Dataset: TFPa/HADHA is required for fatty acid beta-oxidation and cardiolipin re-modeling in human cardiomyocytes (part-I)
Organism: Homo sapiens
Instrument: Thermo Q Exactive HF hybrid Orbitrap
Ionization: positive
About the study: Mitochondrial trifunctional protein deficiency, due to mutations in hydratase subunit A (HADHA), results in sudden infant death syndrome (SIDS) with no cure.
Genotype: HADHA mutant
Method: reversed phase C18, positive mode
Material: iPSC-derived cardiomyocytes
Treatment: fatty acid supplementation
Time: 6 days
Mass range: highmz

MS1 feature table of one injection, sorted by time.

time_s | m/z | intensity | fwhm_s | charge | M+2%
411 | 1614.2577 | 4.2e4 | 2 | 1 | -
411 | 1263.1156 | 2.2e5 | 3 | - | -
411 | 1426.2379 | 1.2e5 | 3 | 1 | -
411 | 1690.1148 | 1.2e5 | 4 | 1 | 31
411 | 1582.2193 | 6.6e4 | 3 | 1 | 52
411 | 1447.1038 | 6.4e4 | 3 | 1 | 57
411 | 1626.1682 | 5.8e4 | 3 | 1 | -
411 | 1427.1607 | 5.5e4 | 3 | 1 | -
411 | 1746.0652 | 5.1e4 | 4 | 1 | 110
411 | 1650.1713 | 3.6e4 | 3 | 1 | -
411 | 1630.1508 | 3.6e5 | 3 | 1 | -
411 | 1210.1401 | 2.2e5 | 3 | 1 | 28
411 | 1688.1100 | 1.2e5 | 4 | - | -
411 | 1236.1600 | 1.1e5 | 3 | 1 | 33
411 | 1400.2267 | 9.4e4 | 3 | 1 | 46
411 | 1633.1596 | 7.9e4 | 4 | 1 | 33
411 | 1604.1913 | 6.3e4 | 3 | 1 | -
411 | 1228.8615 | 5.8e4 | 3 | 2 | -
411 | 1586.6927 | 5.5e4 | 3 | 1 | -
411 | 1750.0861 | 4.3e4 | 4 | - | -
411 | 1707.1411 | 3.8e4 | 3 | 1 | -
412 | 1608.6706 | 8.9e4 | 3 | 1 | 22
412 | 1602.1619 | 8.4e4 | 4 | 1 | -
412 | 1619.6615 | 6.6e4 | 3 | 2 | -
412 | 1661.1334 | 3.5e4 | 3 | 1 | -
412 | 1590.3037 | 3.3e4 | 3 | 1 | -
412 | 1597.1758 | 4.2e4 | 3 | 2 | -
412 | 1632.1579 | 2.0e5 | 3 | - | -
412 | 1689.1137 | 1.2e5 | 4 | - | -
412 | 1228.3582 | 4.1e4 | 3 | - | -
412 | 1773.0868 | 3.4e4 | 3 | - | -
412 | 1257.8389 | 3.4e4 | 3 | 2 | -
412 | 1751.0993 | 3.4e4 | 4 | - | -
412 | 1749.0729 | 4.8e4 | 4 | - | -
414 | 1262.1763 | 4.3e4 | 2 | 1 | 12
415 | 1289.1349 | 8.0e4 | 3 | 1 | 42
416 | 1314.2089 | 8.2e4 | 3 | 1 | 40
417 | 1288.1923 | 4.2e4 | 3 | - | -
417 | 1238.1817 | 3.4e4 | 4 | 1 | 48
423 | 1216.7482 | 3.5e4 | 5 | 1 | 53
